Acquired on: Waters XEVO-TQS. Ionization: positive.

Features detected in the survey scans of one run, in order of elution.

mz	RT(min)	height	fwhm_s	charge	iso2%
149.804	8.73	8.6e6	18	-	-
149.932	8.75	9.8e6	49	-	-
490.501	8.77	1.3e7	68	-	-
797.935	8.77	1.3e7	70	-	-
490.245	8.78	1.7e7	197	-	-
797.743	8.78	9.1e6	13	-	-
799.343	8.78	8.2e6	17	-	-
164.209	8.78	7.7e6	11	-	-
268.434	8.80	8.1e6	13	-	-
609.945	8.80	7.8e6	13	-	-
798.831	8.82	9.1e6	30	-	-
621.658	8.84	9.0e6	35	-	-
753.962	8.86	1.2e7	103	-	-
622.682	8.86	8.9e6	8	-	-
797.999	8.87	1.1e7	71	-	-
799.151	8.87	9.7e6	31	-	-
401.779	8.87	8.6e6	13	-	-
534.669	8.87	7.4e6	5	-	-
445.885	8.89	1.3e7	150	-	-
149.868	8.89	9.0e6	42	-	-
118.369	8.91	1.0e7	4	-	-
163.825	8.91	7.9e6	8	-	-
710.630	8.91	7.4e6	7	-	-
577.748	8.93	1.5e7	146	-	-
489.669	8.94	1.1e7	49	-	-
797.807	8.98	1.1e7	48	-	-
144.811	8.98	1.1e7	37	-	-
150.060	8.98	1.1e7	47	-	-
578.324	9.00	1.8e7	218	-	-
359.594	9.01	1.3e7	31	-	-
665.760	9.01	1.1e7	94	-	-
149.996	9.01	1.1e7	50	-	-
240.522	9.01	9.9e6	10	-	-
578.132	9.05	1.9e7	238	-	-
622.298	9.07	1.7e7	207	-	-
252.429	9.08	1.3e7	19	-	-
180.855	9.10	1.7e7	86	-	-
179.382	9.10	1.4e7	78	-	-
178.550	9.12	2.1e7	90	-	-
180.983	9.16	1.8e7	86	-	-
181.239	9.16	1.8e7	86	-	-
180.791	9.16	1.7e7	86	-	-
267.410	9.16	1.3e7	19	-	-
180.599	9.16	1.1e7	14	-	-
358.505	9.17	1.5e7	13	-	-
611.609	9.21	1.6e7	10	-	-
611.545	9.21	1.6e7	15	-	-
611.673	9.21	1.6e7	12	-	-
612.249	9.21	1.4e7	10	-	-
268.370	9.21	1.4e7	34	-	-
611.737	9.23	1.9e7	16	-	-
611.353	9.23	1.6e7	13	-	-
611.289	9.23	1.6e7	16	-	-
611.801	9.23	1.6e7	16	-	-
387.888	9.23	1.4e7	73	-	-
341.797	9.23	1.3e7	11	-	-
687.459	9.24	1.9e7	11	-	-
611.481	9.24	1.6e7	15	-	-
687.395	9.26	2.1e7	13	-	-
683.298	9.26	2.1e7	12	-	-
611.417	9.26	1.6e7	8	-	-
688.035	9.26	1.6e7	10	-	-
487.877	9.26	1.5e7	14	-	-
688.099	9.26	1.4e7	5	-	-
687.267	9.28	2.3e7	16	-	-
687.843	9.28	1.8e7	8	-	-
687.523	9.28	1.7e7	8	-	-
687.907	9.28	1.7e7	8	-	-
687.587	9.28	1.7e7	7	-	-
687.779	9.28	1.6e7	7	-	-
687.971	9.28	1.6e7	7	-	-
688.163	9.28	1.5e7	7	-	-
488.005	9.28	1.3e7	7	-	-
687.331	9.30	2.2e7	15	-	-
687.651	9.30	1.6e7	10	-	-
801.391	9.35	2.3e7	12	-	-
802.031	9.35	1.9e7	6	-	-
801.647	9.35	1.9e7	7	-	-
802.095	9.35	1.7e7	5	-	-
802.159	9.35	1.6e7	7	-	-
762.475	9.35	1.5e7	7	-	-
516.746	9.35	1.4e7	7	-	-
801.711	9.37	2.1e7	11	-	-
762.347	9.37	1.9e7	8	-	-
798.319	9.37	1.9e7	13	-	-
801.903	9.37	1.9e7	7	-	-
801.583	9.37	1.9e7	11	-	-
516.682	9.37	1.8e7	17	-	-
801.967	9.37	1.8e7	8	-	-
801.519	9.38	2.3e7	10	-	-
801.839	9.38	1.9e7	8	-	-
801.775	9.40	1.8e7	7	-	-
516.618	9.42	2.1e7	61	-	-
542.606	9.47	1.7e7	39	-	-
388.528	9.47	1.4e7	47	-	-
836.146	9.49	2.0e7	10	-	-
836.210	9.49	1.7e7	8	-	-
542.670	9.49	1.5e7	20	-	-
835.826	9.51	2.3e7	15	-	-
835.634	9.51	2.2e7	17	-	-
836.274	9.51	1.7e7	10	-	-
835.762	9.53	2.2e7	16	-	-
836.082	9.53	2.1e7	14	-	-
541.902	9.56	1.4e7	14	-	-
570.835	9.61	2.3e7	34	-	-
571.091	9.61	2.1e7	23	-	-
541.966	9.61	1.7e7	43	-	-
571.667	9.61	1.5e7	19	-	-
569.875	9.63	2.0e7	28	-	-
571.027	9.63	2.0e7	26	-	-
571.155	9.63	1.9e7	24	-	-
571.347	9.65	2.1e7	24	-	-
571.283	9.65	2.0e7	33	-	-
571.539	9.65	2.0e7	28	-	-
571.219	9.67	2.0e7	31	-	-
570.963	9.67	1.9e7	20	-	-
571.603	9.67	1.8e7	25	-	-
571.411	9.68	2.0e7	36	-	-
571.475	9.68	1.9e7	28	-	-
571.731	9.68	1.5e7	18	-	-
268.370	9.93	1.4e7	6	-	-
535.437	9.97	1.3e7	10	-	-
613.145	10.04	1.4e7	18	-	-
687.139	10.05	1.8e7	258	-	-
612.825	10.09	1.8e7	25	-	-
835.250	10.11	1.7e7	14	-	-
796.335	10.18	1.8e7	19	-	-
796.143	10.18	1.6e7	7	-	-
612.569	10.20	2.3e7	157	-	-
849.524	10.21	2.3e7	21	-	-
849.140	10.21	2.3e7	15	-	-
849.011	10.21	2.3e7	4	-	-
848.884	10.21	2.2e7	16	-	-
849.844	10.21	2.2e7	7	-	-
849.204	10.21	2.2e7	23	-	-
847.987	10.21	2.0e7	8	-	-
796.271	10.21	1.9e7	15	-	-
796.463	10.21	1.8e7	15	-	-
537.998	10.21	1.5e7	7	-	-
796.527	10.23	1.7e7	15	-	-
796.207	10.25	1.7e7	15	-	-
796.655	10.25	1.6e7	11	-	-
487.941	10.27	1.5e7	14	-	-
541.966	10.27	1.4e7	6	-	-
687.203	10.28	1.7e7	176	-	-
537.613	10.28	1.7e7	6	-	-
612.953	10.30	1.9e7	167	-	-
268.114	10.30	1.7e7	30	-	-
760.619	10.32	1.7e7	63	-	-
796.143	10.32	1.6e7	5	-	-
796.399	10.34	1.9e7	17	-	-
810.544	10.34	1.6e7	7	-	-
810.416	10.35	1.7e7	8	-	-
810.352	10.35	1.7e7	11	-	-
760.811	10.37	1.7e7	55	-	-
537.869	10.43	1.7e7	7	-	-
810.480	10.43	1.5e7	11	-	-
537.677	10.44	1.8e7	94	-	-
810.224	10.44	1.6e7	8	-	-
267.986	10.44	1.5e7	4	-	-
570.707	10.51	1.7e7	90	-	-
571.347	10.51	1.4e7	10	-	-
613.273	10.58	1.4e7	8	-	-
402.227	10.62	1.6e7	29	-	-
488.261	10.64	1.6e7	22	-	-
268.242	10.64	1.6e7	16	-	-
488.325	10.65	1.4e7	12	-	-
537.293	10.67	2.2e7	167	-	-
537.357	10.67	1.9e7	128	-	-
538.126	10.67	1.8e7	37	-	-
761.067	10.67	1.6e7	34	-	-
334.756	10.71	1.7e7	37	-	-
613.145	10.73	1.7e7	114	-	-
541.902	10.73	1.5e7	13	-	-
537.421	10.74	2.0e7	139	-	-
541.966	10.74	1.7e7	49	-	-
402.099	10.74	1.4e7	14	-	-
538.061	10.76	1.9e7	101	-	-
488.197	10.81	1.6e7	21	-	-
612.633	10.85	2.0e7	167	-	-
613.017	10.85	1.9e7	156	-	-
612.697	10.85	1.9e7	144	-	-
488.389	10.85	1.6e7	11	-	-
536.653	10.87	2.2e7	156	-	-
537.998	10.87	1.9e7	84	-	-
612.505	10.92	2.2e7	218	-	-
268.370	10.92	1.6e7	23	-	-
267.986	10.94	1.6e7	16	-	-
268.114	10.94	1.5e7	26	-	-
834.610	10.94	1.5e7	14	-	-
537.613	10.95	1.8e7	98	-	-
834.930	10.95	1.5e7	28	-	-
537.805	10.97	1.8e7	111	-	-
268.050	10.97	1.7e7	25	-	-
268.178	10.97	1.5e7	23	-	-
761.003	10.99	1.7e7	38	-	-
387.760	11.01	1.7e7	29	-	-
613.081	11.03	1.9e7	142	-	-
542.606	11.03	1.7e7	73	-	-
402.163	11.03	1.6e7	19	-	-
570.003	11.04	1.7e7	66	-	-
834.802	11.04	1.5e7	14	-	-
760.939	11.06	1.6e7	20	-	-
268.242	11.08	1.7e7	19	-	-
537.742	11.08	1.7e7	90	-	-
402.419	11.10	1.5e7	20	-	-
537.485	11.13	1.8e7	120	-	-
268.306	11.15	1.6e7	150	-	-
488.517	11.15	1.5e7	15	-	-
267.986	11.18	1.4e7	7	-	-
541.902	11.18	1.4e7	19	-	-
402.355	11.20	1.7e7	21	-	-
538.190	11.20	1.6e7	74	-	-
402.291	11.20	1.5e7	20	-	-
537.869	11.27	1.8e7	91	-	-
834.802	11.27	1.6e7	12	-	-
760.811	11.31	1.4e7	13	-	-
612.761	11.36	1.8e7	151	-	-
761.067	11.36	1.5e7	10	-	-
487.941	11.38	1.9e7	254	-	-
537.934	11.38	1.8e7	115	-	-
267.986	11.38	1.4e7	7	-	-
570.771	11.40	1.4e7	8	-	-
268.242	11.41	1.6e7	15	-	-
326.369	11.41	1.5e7	13	-	-
687.267	11.41	1.4e7	13	-	-
834.866	11.41	1.4e7	13	-	-
612.889	11.43	2.0e7	155	-	-
488.261	11.43	1.7e7	155	-	-
488.325	11.43	1.5e7	61	-	-
535.437	11.45	2.2e7	163	-	-
760.619	11.45	1.4e7	54	-	-
460.608	11.45	1.3e7	10	-	-
612.825	11.47	1.9e7	134	-	-
538.254	11.50	1.5e7	31	-	-
541.966	11.50	1.5e7	22	-	-
326.433	11.50	1.4e7	6	-	-
268.434	11.50	1.3e7	7	-	-
613.209	11.52	1.7e7	88	-	-
613.337	11.54	1.3e7	7	-	-
488.453	11.59	1.5e7	19	-	-
267.986	11.61	1.5e7	30	-	-
760.811	11.61	1.5e7	90	-	-
760.875	11.61	1.4e7	34	-	-
485.700	11.62	1.5e7	20	-	-
761.003	11.62	1.5e7	18	-	-
571.283	11.66	1.3e7	13	-	-
387.760	11.66	1.3e7	10	-	-
326.113	11.68	1.5e7	8	-	-
268.050	11.68	1.5e7	54	-	-
834.482	11.73	1.4e7	23	-	-
402.035	11.75	1.3e7	8	-	-
402.419	11.82	1.4e7	13	-	-
541.902	11.82	1.2e7	14	-	-
326.433	11.87	1.3e7	5	-	-
760.747	11.89	1.3e7	11	-	-
268.178	11.91	1.7e7	77	-	-
387.760	11.91	1.2e7	7	-	-
268.370	11.92	1.5e7	21	-	-
761.067	11.92	1.2e7	15	-	-
326.113	11.96	1.4e7	13	-	-
267.922	11.96	1.3e7	26	-	-
537.998	11.96	1.2e7	16	-	-
239.754	11.98	1.3e7	11	-	-
538.190	12.01	1.3e7	6	-	-
326.561	12.05	1.2e7	13	-	-
537.677	12.07	1.2e7	4	-	-
570.771	12.10	1.2e7	10	-	-
571.347	12.15	1.2e7	6	-	-
537.869	12.19	1.3e7	6	-	-
488.325	12.22	1.5e7	19	-	-
402.483	12.22	1.3e7	8	-	-
488.517	12.26	1.4e7	51	-	-
305.692	12.26	1.4e7	7	-	-
239.754	12.28	1.3e7	8	-	-
570.707	12.31	1.4e7	38	-	-
488.581	12.31	1.2e7	7	-	-
612.697	12.35	1.4e7	20	-	-
326.498	12.35	1.3e7	10	-	-
457.663	12.38	1.4e7	7	-	-
326.561	12.40	1.4e7	13	-	-
761.003	12.40	1.3e7	11	-	-
305.692	12.45	1.3e7	16	-	-
267.858	12.47	1.3e7	10	-	-
761.131	12.49	1.3e7	13	-	-
760.875	12.51	1.5e7	94	-	-
402.483	12.51	1.4e7	4	-	-
326.113	12.54	1.4e7	26	-	-
326.305	12.56	1.5e7	83	-	-
761.003	12.56	1.3e7	16	-	-
834.546	12.58	1.3e7	12	-	-
612.569	12.59	1.2e7	4	-	-
401.971	12.61	1.4e7	21	-	-
761.067	12.61	1.3e7	7	-	-
267.922	12.61	1.3e7	10	-	-
326.177	12.63	1.4e7	38	-	-
612.889	12.63	1.3e7	13	-	-
488.133	12.65	1.6e7	183	-	-
349.287	12.67	1.2e7	10	-	-
326.433	12.70	1.5e7	43	-	-
488.453	12.74	1.5e7	47	-	-
326.561	12.74	1.3e7	7	-	-
570.707	12.75	1.4e7	39	-	-
240.586	12.75	1.2e7	7	-	-
402.099	12.79	1.7e7	134	-	-
687.203	12.79	1.3e7	28	-	-
326.369	12.89	1.5e7	50	-	-
485.700	12.89	1.3e7	14	-	-
267.922	12.91	1.3e7	21	-	-
761.131	12.91	1.2e7	11	-	-
612.633	12.95	1.3e7	11	-	-
268.498	12.95	1.2e7	7	-	-
570.771	12.97	1.3e7	39	-	-
460.608	13.00	1.5e7	64	-	-
542.670	13.00	1.3e7	15	-	-
761.003	13.02	1.5e7	10	-	-
760.939	13.02	1.5e7	120	-	-
761.067	13.04	1.3e7	19	-	-
488.517	13.05	1.5e7	14	-	-
349.223	13.05	1.3e7	20	-	-
541.902	13.07	1.4e7	90	-	-
516.746	13.07	1.2e7	7	-	-
326.241	13.09	1.6e7	90	-	-
326.498	13.11	1.5e7	83	-	-
305.692	13.12	1.4e7	67	-	-
388.720	13.16	1.3e7	20	-	-
761.131	13.18	1.2e7	5	-	-
402.483	13.19	1.4e7	7	-	-
488.453	13.27	1.5e7	41	-	-
542.670	13.27	1.4e7	15	-	-
401.971	13.27	1.3e7	8	-	-
326.561	13.28	1.2e7	18	-	-
267.922	13.28	1.2e7	14	-	-
239.754	13.30	1.5e7	54	-	-
349.031	13.30	1.4e7	7	-	-
687.203	13.30	1.3e7	7	-	-
155.182	13.34	1.3e7	21	-	-
402.419	13.37	1.5e7	87	-	-
536.397	13.37	1.4e7	15	-	-
516.746	13.42	1.4e7	10	-	-
834.482	13.48	1.6e7	121	-	-
402.483	13.48	1.3e7	21	-	-
542.606	13.49	1.7e7	153	-	-
326.113	13.49	1.4e7	38	-	-
240.586	13.49	1.3e7	24	-	-
760.747	13.51	1.6e7	95	-	-
401.971	13.51	1.5e7	23	-	-
570.003	13.51	1.4e7	107	-	-
326.561	13.53	1.4e7	8	-	-
761.003	13.53	1.4e7	17	-	-
349.287	13.53	1.3e7	8	-	-
570.771	13.55	1.4e7	10	-	-
325.985	13.58	1.5e7	11	-	-
362.794	13.58	1.4e7	22	-	-
536.909	13.58	1.2e7	11	-	-
326.433	13.60	1.5e7	70	-	-
268.434	13.62	1.5e7	109	-	-
349.159	13.64	1.4e7	14	-	-
488.517	13.65	1.3e7	28	-	-
834.674	13.67	1.4e7	14	-	-
388.720	13.67	1.3e7	14	-	-
834.610	13.69	1.3e7	8	-	-
834.866	13.72	1.2e7	10	-	-
239.754	13.76	1.5e7	44	-	-
831.346	13.76	1.2e7	12	-	-
612.441	13.78	1.5e7	19	-	-
401.907	13.78	1.4e7	10	-	-
609.369	13.79	1.5e7	30	-	-
541.902	13.79	1.4e7	20	-	-
349.031	13.81	1.3e7	17	-	-
268.050	13.83	1.6e7	88	-	-
485.700	13.83	1.4e7	5	-	-
140.329	13.83	1.4e7	7	-	-
542.670	13.85	1.3e7	25	-	-
761.003	13.85	1.3e7	18	-	-
349.159	13.86	1.2e7	7	-	-
760.619	13.88	1.5e7	153	-	-
326.113	13.88	1.4e7	17	-	-
488.581	13.88	1.3e7	31	-	-
349.095	13.90	1.4e7	26	-	-
570.707	13.92	1.6e7	62	-	-
401.971	13.92	1.4e7	12	-	-
760.747	13.92	1.3e7	19	-	-
570.003	13.94	1.6e7	31	-	-
488.517	13.94	1.3e7	6	-	-
569.939	13.95	1.3e7	7	-	-
498.247	13.99	1.2e7	8	-	-
488.453	14.01	1.6e7	43	-	-
388.720	14.01	1.4e7	16	-	-
687.139	14.02	1.4e7	40	-	-
834.738	14.02	1.3e7	7	-	-
760.683	14.04	1.6e7	150	-	-
326.049	14.04	1.2e7	7	-	-
349.159	14.06	1.6e7	29	-	-
402.483	14.06	1.4e7	40	-	-
362.794	14.06	1.4e7	19	-	-
834.930	14.06	1.2e7	8	-	-
834.546	14.11	1.3e7	18	-	-
154.670	14.15	1.4e7	28	-	-
535.501	14.16	1.5e7	56	-	-
